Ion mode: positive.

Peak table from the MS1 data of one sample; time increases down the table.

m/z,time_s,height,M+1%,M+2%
424.364,716,2.5e1,-,-
336.288,716,2.4e1,-,-
349.297,716,1.2e1,-,-
107.073,716,3.0e0,-,-
440.360,716,3.1e1,-,-
115.965,716,3.0e1,-,-
144.986,716,7.1e0,-,-
468.381,717,1.1e1,-,-
109.978,717,3.0e0,-,-
130.000,717,2.0e0,-,-
380.338,717,3.1e1,-,-
108.965,717,5.1e0,-,-
508.275,717,3.0e0,-,-
128.956,718,2.4e1,-,-
423.338,718,2.3e1,-,-
522.290,718,1.4e1,-,-
459.330,718,8.1e0,-,-
102.124,718,8.1e0,-,-
103.957,718,4.1e0,-,-
128.032,718,2.0e0,-,-
352.316,719,1.1e1,-,-
102.089,719,4.1e0,-,-
182.194,719,4.1e0,-,-
245.873,720,9.1e0,-,-
101.074,720,9.1e0,-,-
101.011,720,8.1e0,-,-
111.876,720,2.0e0,-,-
171.990,720,1.0e1,-,-
144.985,720,8.1e0,-,-
147.974,720,3.0e0,-,-
580.289,721,8.1e0,-,-
100.013,721,6.1e0,-,-
149.986,721,3.0e0,-,-
128.951,722,2.3e1,-,-
256.916,722,1.1e1,-,-
393.319,722,1.1e1,-,-
101.964,722,4.1e0,-,-
410.344,723,3.3e1,-,-
379.313,723,3.2e1,-,-
489.354,723,9.2e0,-,-
110.960,723,6.2e0,-,-
380.335,724,2.9e1,-,-
415.311,724,2.5e1,-,-
223.989,724,1.8e1,-,-
261.224,724,6.6e0,-,-
182.971,724,2.9e1,-,-
100.010,724,1.3e1,-,-
499.411,724,7.1e0,-,-
305.275,724,5.1e0,-,-
188.981,724,4.1e0,-,-
474.158,724,2.0e0,-,-
572.433,725,6.1e0,-,-
481.304,725,4.1e0,-,-
101.964,725,4.1e0,-,-
100.963,725,2.0e0,-,-
454.302,726,2.8e1,-,-
158.006,726,1.6e1,-,-
101.509,726,9.1e0,-,-
490.379,726,2.0e0,-,-
117.956,726,9.1e0,-,-
101.016,726,5.1e0,-,-
185.992,726,4.1e0,-,-
108.519,726,3.0e0,-,-
381.809,726,2.0e0,-,-
113.018,727,2.6e1,-,-
371.288,727,2.1e1,-,-
130.966,727,1.7e1,-,-
115.969,727,1.7e1,-,-
142.987,727,1.1e1,-,-
156.994,727,8.1e0,-,-
108.963,727,5.1e0,-,-
488.348,727,7.4e0,-,-
126.968,727,7.1e0,-,-
112.518,728,2.4e1,-,-
522.341,728,2.2e1,-,-
145.932,728,8.4e0,-,-
267.901,728,3.0e0,-,-
579.302,728,1.3e1,-,-
440.363,729,2.6e1,-,-
140.997,729,2.6e1,-,-
128.954,729,2.5e1,-,-
402.304,729,1.3e1,-,-
114.970,729,8.1e0,-,-
305.270,729,7.1e0,-,-
580.297,729,7.1e0,-,-
358.270,729,1.8e1,-,-
110.516,729,7.1e0,-,-
125.967,730,8.3e0,-,-
138.981,730,6.1e0,-,-
112.173,730,2.0e0,-,-
291.254,730,1.2e1,-,-
109.521,730,3.0e0,-,-
149.964,731,7.1e0,-,-
110.947,731,3.0e0,-,-
155.982,731,3.0e0,-,-
445.314,731,3.0e1,-,-
101.511,731,9.7e0,-,-
102.034,731,5.1e0,-,-
109.521,731,3.0e0,-,-
380.337,732,2.4e1,-,-
580.313,732,4.1e0,-,-
110.521,733,5.1e0,-,-
121.956,733,2.0e0,-,-
111.635,734,2.0e0,-,-
223.988,734,1.4e1,-,-
241.887,735,2.3e1,-,-
459.340,735,5.6e0,-,-
350.344,735,2.0e0,-,-
144.988,735,9.1e0,-,-
140.958,735,8.7e0,-,-
108.963,735,5.2e0,-,-
111.776,736,3.0e0,-,-
194.111,736,2.0e0,-,-
522.359,736,1.9e1,-,-
110.526,736,4.1e0,-,-
101.070,737,9.1e0,-,-
149.992,737,5.1e0,-,-
102.504,737,4.1e0,-,-
151.984,738,6.1e0,-,-
108.017,738,4.1e0,-,-
239.881,738,3.0e0,-,-
121.956,738,2.0e0,-,-
117.964,739,1.5e1,-,-
143.959,739,3.2e1,-,-
138.973,740,1.5e1,-,-
100.012,740,1.3e1,-,-
101.011,740,9.1e0,-,-
182.184,740,4.1e0,-,-
338.343,740,3.5e0,-,-
111.980,740,1.3e1,-,-
286.903,740,3.0e0,-,-
523.359,741,9.1e0,-,-
101.509,741,9.3e0,-,-
145.924,741,4.1e0,-,-
196.003,742,4.7e0,-,-
223.992,742,1.5e1,-,-
110.965,742,6.1e0,-,-
110.517,742,6.1e0,-,-
389.812,742,4.1e0,-,-
130.009,743,6.1e0,-,-
285.910,743,4.1e0,-,-
169.978,743,1.0e1,-,-
556.436,743,7.1e0,-,-
293.885,743,3.0e0,-,-
247.883,743,3.0e0,-,-
128.954,744,2.3e1,-,-
140.955,744,1.8e1,-,-
274.871,744,8.9e0,-,-
113.014,746,2.2e1,-,-
101.008,746,7.0e0,-,-
112.467,747,3.0e0,-,-
154.970,748,1.9e1,-,-
204.971,748,4.1e0,-,-
102.510,748,4.1e0,-,-
100.955,748,3.0e0,-,-
122.964,748,2.0e0,-,-
101.511,748,1.0e1,-,-
1192.239,748,2.0e0,-,-
108.963,749,6.1e0,-,-
114.982,749,5.1e0,-,-
241.885,749,2.0e1,-,-
205.093,749,4.1e0,-,-
407.350,749,3.0e0,-,-
137.974,750,1.1e1,-,-
111.632,750,3.0e0,-,-
112.876,750,3.0e0,-,-
101.507,750,6.1e0,-,-
405.809,750,2.0e0,-,-
178.997,751,1.0e1,-,-
265.876,751,3.0e0,-,-
182.972,751,3.1e1,-,-
517.347,751,1.0e1,-,-
153.950,751,5.1e0,-,-
407.350,751,3.0e0,-,-
149.025,752,2.2e1,-,-
109.980,752,6.1e0,-,-
433.224,752,5.1e0,-,-
403.803,752,3.0e0,-,-
199.987,752,3.0e0,-,-
114.019,753,6.6e0,-,-
124.955,753,6.1e0,-,-
102.031,753,5.1e0,-,-
327.254,753,2.0e0,-,-
128.040,753,2.0e0,-,-
117.963,753,1.3e1,-,-
115.966,754,2.9e1,-,-
128.949,754,2.0e1,-,-
114.015,754,7.1e0,-,-
101.011,755,7.1e0,-,-
192.998,755,2.0e0,-,-
156.991,756,1.2e1,-,-
150.983,756,3.0e0,-,-
241.890,756,2.6e1,-,-
142.993,756,1.6e1,-,-
517.373,756,8.1e0,-,-
100.009,757,1.2e1,-,-
102.033,757,5.2e0,-,-
111.877,758,3.3e0,-,-
165.991,759,1.8e1,-,-
149.029,759,1.8e1,-,-
111.981,759,1.3e1,-,-
158.003,759,8.1e0,-,-
101.072,759,1.3e1,-,-
155.964,759,4.1e0,-,-
165.986,760,1.7e1,-,-
468.393,760,1.5e1,-,-
124.962,760,1.1e1,-,-
101.069,760,9.1e0,-,-
313.908,760,9.1e0,-,-
108.022,760,6.1e0,-,-
100.957,760,5.1e0,-,-
489.257,760,3.0e0,-,-
243.887,760,1.9e1,-,-
185.986,760,4.4e0,-,-
109.527,760,4.1e0,-,-
473.338,761,2.1e1,-,-
112.961,761,1.1e1,-,-
263.241,761,2.0e0,-,-
145.957,761,2.0e1,-,-
128.953,761,1.7e1,-,-
144.986,761,1.2e1,-,-
301.145,761,8.4e0,-,-
110.965,761,4.1e0,-,-
100.013,762,1.7e1,-,-
492.301,762,3.0e0,-,-
286.914,762,1.2e1,-,-
160.981,762,5.1e0,-,-
496.398,763,5.1e0,-,-
182.971,763,3.5e1,-,-
115.966,763,2.9e1,-,-
241.890,763,2.7e1,-,-
114.978,764,3.0e0,-,-
101.009,764,8.9e0,-,-
178.994,764,8.1e0,-,-
130.003,764,4.1e0,-,-
512.414,765,1.2e1,-,-
293.894,765,4.1e0,-,-
129.970,765,2.0e0,-,-
101.508,766,7.1e0,-,-
138.986,766,1.3e1,-,-
102.030,766,7.1e0,-,-
117.958,767,1.1e1,-,-
163.991,767,9.1e0,-,-
114.016,767,9.1e0,-,-
146.984,767,4.1e0,-,-
395.351,767,3.4e0,-,-
355.922,767,3.0e0,-,-
243.891,767,2.6e1,-,-
101.965,767,7.1e0,-,-
102.095,767,5.2e0,-,-
111.854,767,4.1e0,-,-
473.354,768,1.7e1,-,-
179.003,768,1.0e1,-,-
103.964,768,3.0e0,-,-
154.996,768,1.3e1,-,-
124.962,768,6.1e0,-,-
242.893,768,4.1e0,-,-
274.871,769,7.1e0,-,-
113.515,770,7.1e0,-,-
108.026,770,3.0e0,-,-
110.020,770,3.3e1,-,-
114.978,771,7.7e0,-,-
110.923,771,6.1e0,-,-
112.201,771,2.0e0,-,-
266.885,771,2.0e0,-,-
153.979,772,1.0e1,-,-
149.990,772,8.1e0,-,-
111.920,772,4.1e0,-,-
497.417,772,3.0e0,-,-
165.986,772,1.9e1,-,-
128.953,772,1.8e1,-,-
183.959,772,6.1e0,-,-
429.320,773,3.3e1,-,-
101.010,773,1.1e1,-,-
274.842,773,5.1e0,-,-
115.964,773,2.2e1,-,-
100.962,773,7.7e0,-,-
130.009,773,4.1e0,-,-
252.863,773,2.0e0,-,-
112.291,774,2.0e0,-,-
279.174,774,2.0e0,-,-
338.271,775,1.1e1,-,-
391.815,775,3.0e0,-,-
570.469,775,3.0e0,-,-
470.188,775,2.0e0,-,-
141.988,775,2.2e1,-,-
154.961,775,1.0e1,-,-
424.358,775,5.3e0,-,-
110.520,775,5.1e0,-,-
115.969,776,2.7e1,-,-
130.966,776,1.4e1,-,-
358.854,776,2.0e0,-,-
117.972,776,5.1e0,-,-
241.888,777,3.1e1,-,-
223.989,777,1.5e1,-,-
125.968,777,1.2e1,-,-
109.024,777,4.1e0,-,-
491.288,777,7.7e0,-,-
282.908,778,1.0e1,-,-
151.981,778,5.5e0,-,-
110.516,778,2.0e0,-,-
101.071,779,1.0e1,-,-
509.291,779,7.1e0,-,-
114.019,779,4.1e0,-,-
182.971,779,3.1e1,-,-
100.013,780,1.7e1,12,-
391.265,780,5.1e0,-,-
285.921,780,6.1e0,-,-
195.994,781,9.1e0,-,-
295.892,781,6.1e0,-,-
102.507,781,6.1e0,-,-
113.516,781,4.1e0,-,-
140.953,782,1.4e1,-,-
313.915,782,1.0e1,-,-
639.403,782,4.1e0,-,-
140.996,782,2.8e1,-,-
267.897,782,7.1e0,-,-
278.891,782,2.5e0,-,-
186.978,783,3.6e1,-,-
262.876,783,2.0e0,-,-
337.280,783,3.6e1,-,-
272.882,784,5.9e0,-,-
117.953,784,5.4e0,-,-
100.012,784,1.5e1,-,-
137.966,784,1.3e1,-,-
158.003,784,9.5e0,-,-
678.451,785,4.1e0,-,-
100.108,785,3.0e0,-,-
274.874,785,1.1e1,-,-
128.956,786,1.5e1,-,-
180.972,786,3.4e0,-,-
223.993,787,2.2e1,-,-
165.984,787,2.0e1,-,-
314.913,787,3.0e0,-,-
319.298,787,5.1e0,-,-
174.955,787,2.0e0,-,-
109.521,788,5.1e0,-,-
155.975,788,5.1e0,-,-
167.990,788,7.1e0,-,-
337.276,789,3.2e1,-,-
110.021,789,3.0e1,-,-
101.072,789,1.0e1,-,-
185.993,789,7.1e0,-,-
491.152,789,5.1e0,-,-
113.017,790,2.9e1,-,-
145.957,790,2.4e1,-,-
101.509,791,1.2e1,-,-
110.517,791,5.1e0,-,-
137.969,792,1.4e1,-,-
101.967,792,5.1e0,-,-
153.129,792,3.0e0,-,-
113.966,793,3.2e1,-,-
241.882,793,2.6e1,-,-
183.976,793,4.1e0,-,-
101.075,794,9.1e0,-,-
125.970,794,9.1e0,-,-
272.898,794,2.0e0,-,-
102.951,794,2.0e0,-,-
117.963,794,1.2e1,-,-
141.990,795,2.9e1,-,-
109.970,795,4.1e0,-,-
113.015,795,2.4e1,-,-
472.377,795,4.1e0,-,-
224.992,796,5.1e0,-,-
905.254,797,2.0e0,-,-
158.962,797,3.5e1,-,-
100.013,797,1.6e1,-,-
180.966,797,7.1e0,-,-
484.308,797,5.1e0,-,-
301.143,797,4.1e0,-,-
197.002,798,2.0e0,-,-
465.277,798,2.5e1,-,-
169.982,798,6.1e0,-,-
112.086,798,4.1e0,-,-
182.965,799,3.0e1,-,-
112.977,799,5.1e0,-,-
487.370,799,1.2e1,-,-
153.983,799,7.9e0,-,-
108.027,799,4.1e0,-,-
109.102,799,2.0e0,-,-
606.597,800,3.0e0,-,-
195.992,800,6.1e0,-,-
243.890,801,3.4e1,-,-
619.407,801,3.0e0,-,-
112.518,802,3.1e1,-,-
101.012,802,1.0e1,-,-
114.014,802,9.1e0,-,-
111.682,802,2.0e0,-,-
113.016,802,3.2e1,-,-
126.972,802,5.1e0,-,-
108.023,802,5.1e0,-,-
314.907,802,3.0e0,-,-
223.996,803,2.1e1,-,-
505.266,803,1.2e1,-,-
142.995,803,1.1e1,-,-
188.978,803,6.5e0,-,-
666.150,803,2.0e0,-,-
100.010,803,1.6e1,-,-
112.176,803,3.0e0,-,-
101.072,804,1.5e1,-,-
